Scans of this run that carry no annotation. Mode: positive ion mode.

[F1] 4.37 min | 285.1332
strong (>30%): 252.0990 237.0756
medium (5-30%): 221.0806 253.1024 236.1041 238.0791
weak (<5%): 241.0700 224.1042 267.1220 255.0855 240.2324 209.0806 270.1109 193.0861 222.0846 214.0835 57.0342 177.0546

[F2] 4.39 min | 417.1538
strong (>30%): 192.0777 177.0542 224.1034 223.0959
medium (5-30%): 195.1010 401.0970 209.0801 208.0723 193.0816 180.0777 165.0546 149.0592 402.0993 195.0655 131.0490 163.0387
weak (<5%): 167.0698 55.0184 193.0494 191.0691 103.0543 207.0647 137.0589 361.0915 178.0582 197.0798 121.0647 225.1081 107.0491 165.0909 179.0698 257.1118 196.1035 328.1270 181.0497 183.0652

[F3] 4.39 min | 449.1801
strong (>30%): 221.0805 194.0569 209.0804 207.0649 183.0650 197.0805 222.0878 178.0620 223.0956 195.0641 163.0387 191.0699 211.0963 177.0542 167.0699 181.0855
medium (5-30%): 170.0574 179.0695 203.0700 149.0595 223.0602 192.0778 193.0492 121.0646 151.0751 210.0865 208.0707 133.0642 165.0909 196.0717 166.0624 235.0961 175.0755 237.0753 163.0751 205.0854

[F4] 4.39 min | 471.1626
strong (>30%): 231.0624 247.0572 262.0805
medium (5-30%): 232.0680 219.0625 248.0608 263.0846
weak (<5%): 193.0866 114.0914 229.0477 208.1066 259.0925 442.0695 217.0456 261.0718 136.8767 64.0726 69.0703 177.0546 99.9684 73.9007 109.1017 161.9484

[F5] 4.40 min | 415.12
strong (>30%): 415.1167 400.0931
medium (5-30%): 401.0967 191.0697 231.1008
weak (<5%): 167.0698 199.0746 295.0960 323.1263 327.1226 197.0802 205.0849 193.0853 177.0542 263.1058 163.0750 137.0595 131.0490 368.1028 369.1007 309.1110 355.1548 175.0750 308.1034 383.1495 291.1002 267.1007 107.0490 133.0641 385.0681 151.0749 179.0697 192.0763 149.0595 295.1303 355.1158

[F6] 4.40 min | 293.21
strong (>30%): 95.0493 95.0857 81.0702 293.2101 163.1113 151.1113 93.0701 149.0957 67.0547 109.1012 107.0856 275.1997 79.0545
medium (5-30%): 121.1012 119.0855 55.0548 69.0704 91.0543 133.1011 105.0698 145.1010 84.9599 83.0859 281.0322 131.0854 109.0650 159.1166 153.0908 137.0955 125.0960 177.1272 123.0802 97.1015 135.1165 263.0213 147.1162

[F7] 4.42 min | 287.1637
strong (>30%): 241.1581 187.1113
medium (5-30%): 171.0800 147.0801 242.1615 95.0857 175.1113 185.0956 173.0957 191.0697 188.1147
weak (<5%): 159.0802 163.0749 161.0956 199.1110 121.0647 259.1683 217.0856 85.0651 201.1267 135.0799 172.0831 287.1631 145.0646 69.0702 81.0703 133.1007 213.1268 148.0836 269.1533

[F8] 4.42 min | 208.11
strong (>30%): 168.0776 194.0931
medium (5-30%): 193.0855 153.0542 177.0903 179.0696 133.0645 163.0749 165.0906 176.0826
weak (<5%): 181.0854 105.0699 147.0437 149.0594 208.1087 161.0592 151.0751 178.0982 121.0647 162.0671 131.0488 165.0542 150.0671 177.0547 147.0804 134.0730 119.0491 116.0620 91.0543 166.0622 118.0413 135.0804 117.9595 167.0698 137.0594 193.0497

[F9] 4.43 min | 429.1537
strong (>30%): 177.0541 149.0592 133.0645
medium (5-30%): 161.0592 131.0489 192.0777 207.0648 215.0693 105.0699 179.0695 191.0696 193.0846 162.0669 187.0747 178.0571 121.0649
weak (<5%): 103.0542 167.0700 106.0415 277.0845 175.0746 249.0903 339.0867 337.1036 132.0566 159.0795 155.0698 180.0768 319.0967 163.0747 160.0515 383.1101 309.1091 150.0627 291.1003 382.1053

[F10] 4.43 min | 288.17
strong (>30%): 241.1582 187.1114 242.1615
medium (5-30%): 171.0800 147.0801 188.1147 95.0857 175.1114 185.0957 173.0959 172.0834 191.0698 163.0750 161.0957 121.0647 159.0801
weak (<5%): 148.0835 199.1113 217.0852 85.0651 135.0802 259.1686 201.1270 243.1638 176.1148 186.0988 69.0703 81.0702 106.0863 145.0646 133.1010 174.0999 192.0728 160.0838 200.1152 83.0857

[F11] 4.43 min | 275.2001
strong (>30%): 275.2000 105.0700 119.0855 147.1166 133.1010 149.0959 107.0493 91.0545 93.0701 67.0547 79.0546 107.0856 55.0549 81.0702
medium (5-30%): 131.0854 85.0652 95.0858 145.1009 109.1013 57.0705 69.0703 161.1320 159.1166 121.1011 163.1114 173.1321 257.1892 117.0699 187.1116 175.1115 229.1949 83.0859 71.0495 97.1016 121.0646 137.0957

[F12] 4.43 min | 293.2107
strong (>30%): 95.0494 137.0958 149.0958 55.0548 67.0547 79.0546 81.0702 107.0856 107.0492 93.0701 163.1114 57.0705 83.0859 105.0700 95.0857 97.1014 119.0855
medium (5-30%): 133.1010 85.0651 91.0545 121.1011 109.1012 147.1166 125.0960 131.0853 69.0704 151.1114 145.1009 293.2104 275.1997 55.0184 111.0804 191.1425 135.1165 150.0992 71.0860

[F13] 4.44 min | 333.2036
strong (>30%): 333.2033 64.0568
medium (5-30%): 241.1586 287.1631 187.1123 242.1618 191.0690
weak (<5%): 147.0805 227.9421 167.8537

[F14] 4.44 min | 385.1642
strong (>30%): 297.1113 161.0592 265.0853 293.1162 137.0594 233.0954 265.1212 163.0749 261.0900
medium (5-30%): 278.0930 205.1009 325.1422 237.0905 298.1148 175.0747 151.0749 294.1211 310.1186 311.1264 131.0488 133.0647 266.0896 250.0979 177.0542 107.0492 169.0644 109.0648 201.0904 279.0997 167.0699 284.1037 262.0961 162.0633 234.1013 353.1380 266.1251

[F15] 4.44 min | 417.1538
strong (>30%): 147.0439 151.0751 178.0619 179.0699 177.0542 119.0491 192.0775 165.0546
medium (5-30%): 224.1038 107.0494 146.0363 103.0543 149.0595 135.0803 193.0493 153.0542 91.0546 217.0852 123.0803 401.0971 223.0961 167.0699 161.0595 163.0747 133.0648 105.0700 191.0701 163.0389 109.0648 137.0596 195.1015 121.0648 207.0648 402.0995 131.0489 193.0849

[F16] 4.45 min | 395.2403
strong (>30%): 98.0966 311.1167 335.2184
medium (5-30%): 235.1306 182.1533 83.0108 395.2423 195.0992 336.2216
weak (<5%): 99.1000 57.0705 312.1197 335.1784 123.0788 93.0702 67.0547 85.0652 317.2093 377.2317 197.0806 355.8322 71.0495

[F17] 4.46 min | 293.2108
strong (>30%): 95.0493 149.0957 163.1112 67.0547 137.0958 293.2100 55.0549 107.0857 109.1013 81.0702 79.0546 107.0492 93.0701 95.0857 119.0854 83.0859
medium (5-30%): 275.2000 151.1117 121.1013 97.1013 133.1010 145.1010 105.0699 57.0705 91.0545 147.1165 71.0860 69.0704 223.1328 165.1272 85.0651 125.0959 131.0852 135.1163 191.1427 159.1165

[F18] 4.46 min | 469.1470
strong (>30%): 231.0626
medium (5-30%): 232.0653
weak (<5%): 216.0394 221.0813 261.0716 393.3324 131.0427 71.0491 170.2076

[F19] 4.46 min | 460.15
strong (>30%): 460.1465 426.1089
medium (5-30%): 427.1125 444.1193 398.1134 445.1227 415.1162 397.1067 431.1484 416.1227 425.1004
weak (<5%): 411.0852 399.1194 443.1121 63.8931 432.1516 352.1092 428.1163 370.1191 429.0906 414.1074 417.1271 412.0904 371.1198 403.1417 408.0985 409.1060 353.1100 383.0908 388.1267 387.1226 381.1104 413.1006 221.0804 446.1261 369.1048

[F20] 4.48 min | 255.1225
strong (>30%): 240.0986 225.0752 193.0491
medium (5-30%): 195.1011 192.0779 212.0671 227.0901 227.1068 241.1023 167.0699 57.0341 207.0648 226.0785 63.9731
weak (<5%): 180.0775 72.0812 184.0729 222.0876 206.0934 163.0752 139.0750 165.0545 191.0695 211.0589 208.0712 135.0803 223.0954 170.0567 194.0525 179.0700 183.0647 194.0910 197.0440 81.0701 153.0540 167.1063

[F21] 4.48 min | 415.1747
strong (>30%): 231.1010 197.0805 167.0699 199.0750 400.0930 205.0854 177.0544
medium (5-30%): 137.0594 191.0698 182.0570 109.0649 173.0594 151.0748 149.0591 133.0645 211.0593 235.0956 161.0590 175.0746 383.1484 171.0801 163.0748 147.0441 401.0923 200.0822 216.0773 232.1054 65.0543 221.0810 337.1067 355.1531 369.1326 385.1284 131.0491 323.1280 193.0857

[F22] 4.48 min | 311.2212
strong (>30%): 139.1115 109.1012 71.0860 95.0857 67.0547 99.0806 93.0700 151.1115 155.1063 293.2105 81.0702
medium (5-30%): 137.0959 97.1015 275.2000 119.0854 83.0859 69.0703 55.0548 79.0545 133.1011 125.0959 83.0496 107.0854 161.0957 91.0545 177.1266 95.0494 121.1010 97.0649 209.1169 71.0496 123.0804 149.0957 69.0339 85.0650 163.1112

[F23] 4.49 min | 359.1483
strong (>30%): 179.0699 205.0854 153.0543 119.0491 180.0775 147.0437 151.0750 135.0801
medium (5-30%): 107.0492 163.0386 103.0543 105.0700 91.0545 163.0750 165.0545 181.0849 133.0645 149.0596 167.0701 219.1015 123.0803 178.0620 187.0745 206.0885 329.0653 121.0646 191.0695 79.0547 177.0540 344.0872
weak (<5%): 71.0859 125.0958 109.0648 137.0595 152.0782 131.0489

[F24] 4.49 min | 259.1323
strong (>30%): 213.1267 241.1215
medium (5-30%): 171.0799 259.1321 199.0748 173.0956 217.0852 214.1302 201.0905 199.1107 203.0695 242.1246 159.0799 198.1036 223.1109
weak (<5%): 215.1427 59.0497 121.0647 172.0836 149.0590 185.0594 161.0947 185.1317 185.0952 187.1114 145.0641 226.0976 195.1169 147.1164 147.0796 133.1007 173.1322 69.0701 146.0722 159.1161 157.1007

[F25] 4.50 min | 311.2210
strong (>30%): 109.1011 139.1113 71.0859 95.0856 67.0546 209.1166 99.0805 93.0700 151.1112 81.0701 155.1061
medium (5-30%): 119.0854 137.0958 293.2100 79.0545 55.0548 97.1013 83.0857 133.1007 107.0855 83.0494 69.0703 121.1009 275.2002 161.0956 91.0543 97.0648 95.0493 125.0959 177.1265 57.0704 123.0803 210.1197 71.0495 105.0699 69.0339

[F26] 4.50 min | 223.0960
strong (>30%): 163.0750 191.0699 192.0775
medium (5-30%): 131.0491 148.0516 103.0544 155.9743 223.0959 135.0802 176.0465 177.0542 107.0492 177.9557 207.0637 195.1018 95.0858 133.0648 105.0699 180.0779 156.9822 208.0712 164.0782 62.0191 193.0821 118.0408 81.0703 194.0894 149.0596 95.0493 193.0497
weak (<5%): 134.0682 93.0700 145.0646 161.0591 121.0645 67.0547

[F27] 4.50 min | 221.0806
strong (>30%): 133.0646 193.0856 178.0621 221.0803 206.0570
medium (5-30%): 163.0386 191.0335 162.0673 161.0593 188.0464 207.0639 105.0699 189.0542 160.0515 174.0308 134.0676 146.0359 63.9159 118.0412 194.0887 176.0465 177.0542 192.0412 147.0441 93.0700
weak (<5%): 179.0659 103.0544 165.0907 81.0703 115.0540 150.0671 135.0440 79.0545 149.0599 147.1167 95.0857

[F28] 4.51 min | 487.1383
strong (>30%): 487.1378 445.1264 430.1030
medium (5-30%): 444.1190 396.0988 427.1161 472.1136 429.0944 399.1223 64.0271 328.1086 371.1263 446.1326 221.0800 428.1221 413.1002 431.1081
weak (<5%): 416.1261 402.1090 397.1046 411.1217 384.0973 412.0927 417.1305 400.1276 415.1191 385.1051 459.1424 193.0855 473.1147 367.0979 372.1309 356.1026 355.0957 333.0747 300.1148

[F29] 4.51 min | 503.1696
strong (>30%): 443.1481
medium (5-30%): 428.1246 444.1516 411.1208 410.1139 383.1272 382.1188 413.0998 368.1036 399.1216 354.1239
weak (<5%): 429.1282 412.1278 427.1152 355.1308 384.1303 400.1278 380.1044 395.0901 396.0972 381.1107 414.1033 369.1100 397.1039 409.1061 385.1075 340.1092 415.1548 398.1128

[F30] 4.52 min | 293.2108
strong (>30%): 151.1115 163.1115 95.0858 95.0494 107.0493 81.0703 71.0860 93.0702 67.0547 69.0704 107.0857 79.0546 149.0957 83.0859 177.1271 55.0549 119.0856 293.2100 159.1167
medium (5-30%): 99.0807 109.1013 133.1010 91.0545 161.0958 137.0960 105.0700 131.0855 145.1011 275.2004 121.1010 57.0706 135.1165 173.1320 229.1944 147.1165 111.0805

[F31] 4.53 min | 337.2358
strong (>30%): 81.0703 337.2332 111.0804 93.0701 95.0856 277.2170 109.1012 83.0857 121.1010 107.0854 147.1164 67.0546 149.1321 119.0854 133.1011 79.0547 135.1165 91.0544 165.1270 69.0704
medium (5-30%): 99.0806 55.0548 95.0491 137.0958 97.1015 149.0958 105.0697 175.1111 296.2578 71.0496 55.0184 111.0438 85.1016 153.1272 71.0859 113.0961

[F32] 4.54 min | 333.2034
strong (>30%): 333.2031
medium (5-30%): 314.2478 107.0858 81.0704 67.0549
weak (<5%): 275.1090 121.0650 109.1010 93.0700 95.0855 121.1021 265.8304 88.8922

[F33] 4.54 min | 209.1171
strong (>30%): 194.0932 178.0984 168.0777 193.0856 181.0854 209.1165
medium (5-30%): 179.0697 177.0905 121.0647 162.0672 149.0593 163.0750 151.0750 166.0619 153.0542 149.0956 195.0966 135.0803 177.0546 105.0700 133.0646 165.0908 179.1040 147.0802 146.0720 117.9596 165.0546
weak (<5%): 147.0433 137.0598 117.0701 91.0547 167.0692 134.0717 164.0818 131.0490 145.0643

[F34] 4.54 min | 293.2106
strong (>30%): 151.1113 71.0859 95.0493 95.0857 93.0701 163.1113 67.0547 81.0702 107.0492 69.0703 177.1269
medium (5-30%): 83.0858 99.0806 55.0548 79.0545 107.0856 91.0544 133.1009 121.1010 109.1012 152.1147 161.0956 105.0699 119.0854 111.0804 137.0958 135.1165 149.0956 145.1009 131.0852 159.1165 57.0704 147.1164 164.1148 123.0803 165.1268

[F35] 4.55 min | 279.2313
strong (>30%): 57.0705 81.0702 95.0857 67.0547
medium (5-30%): 127.1116 109.1012 93.0701 121.1010 135.1165 107.0856 69.0703 83.0858 79.0546 149.1322 55.0548 123.1167 119.0855 261.2207
weak (<5%): 163.1115 149.0232 71.0859 137.1321 131.0853 159.1164 279.2304 97.1016 145.1011 137.0959 91.0544 105.0699 133.1010 149.0958 97.0650 147.1166 125.0594 71.0495

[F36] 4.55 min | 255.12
strong (>30%): 240.0986 225.0753 193.0492 227.1062
medium (5-30%): 209.0955 195.1015 212.0671 241.1019 192.0776 227.0895 167.0698 207.0646 57.0341 185.0959 199.0599 226.0788 180.0780 222.0865 194.0538 184.0725
weak (<5%): 163.0751 224.0632 241.0722 228.1114 72.0810 153.0545 165.0538 209.1166 139.0754 213.0739 206.0928 208.0706 211.0592 194.0904 197.0440 170.0570

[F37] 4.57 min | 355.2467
strong (>30%): 355.2449 81.0703 95.0859 137.0959 93.0702 67.0547 69.0704 109.1014 121.1011 177.0545 107.0857 119.0856 133.1007 177.1269 139.1119
medium (5-30%): 83.0858 79.0546 111.0805 55.0548 308.8992 97.1014 97.0650 135.1167 277.2156 55.0185 151.1118 105.0701 323.0903 147.1164 153.0544 91.0545 295.0946 99.0807 178.0610 249.2214 83.0496

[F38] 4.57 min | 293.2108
strong (>30%): 151.1114 95.0493
medium (5-30%): 71.0860 163.1113 95.0858 81.0703 177.1271 67.0547 293.2108 99.0806 93.0701 149.0959 152.1148 55.0549 133.1009 107.0857 81.0338 119.0855 79.0547 165.1268 91.0544 83.0859 145.1008 109.1013 105.0700
weak (<5%): 69.0703 275.1993 107.0492 159.1164 223.1320 121.1012 137.0957 131.0853 135.1166 111.0802 97.1017

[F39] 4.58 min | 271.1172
strong (>30%): 238.0834 223.0600
medium (5-30%): 239.0869 241.0706 221.0806
weak (<5%): 256.0947 224.0630 104.0710 100.0761 253.1061 64.9208 227.0552 58.0657 222.0872 193.0857 227.0875 240.0947 207.0647 178.0614 57.0341 197.0808 211.0965 206.0568

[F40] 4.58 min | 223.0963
strong (>30%): 163.0753 177.0546 191.0702 192.0778 209.0808 176.0467 149.0598 121.0650
medium (5-30%): 223.0961 148.0518 103.0546 155.9746 131.0492 95.0495 135.0805 107.0495 195.0651 177.9564 207.0650 195.1014 105.0700 133.0650 180.0784 208.0727 161.0597 164.0788 118.0413 181.0861 93.0703 193.0827 156.9825 182.0580 165.0549 62.0192 81.0704 95.0859

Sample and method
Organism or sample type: Euphorbiaceae
Instrument: Q-Exactive Plus
Preparation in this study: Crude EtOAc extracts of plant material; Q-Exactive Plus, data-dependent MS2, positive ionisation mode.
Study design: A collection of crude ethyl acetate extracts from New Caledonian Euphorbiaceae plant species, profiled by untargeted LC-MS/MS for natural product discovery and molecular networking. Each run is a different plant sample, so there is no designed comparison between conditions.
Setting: New Caledonia
Method: Q-Exactive Plus, ddMS2, positive mode
Material: plant crude extract
Extract: ethyl acetate
Data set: New Caledonian Euphorbiaceae part1
Keywords: euphorbiaceae, new-caledonia
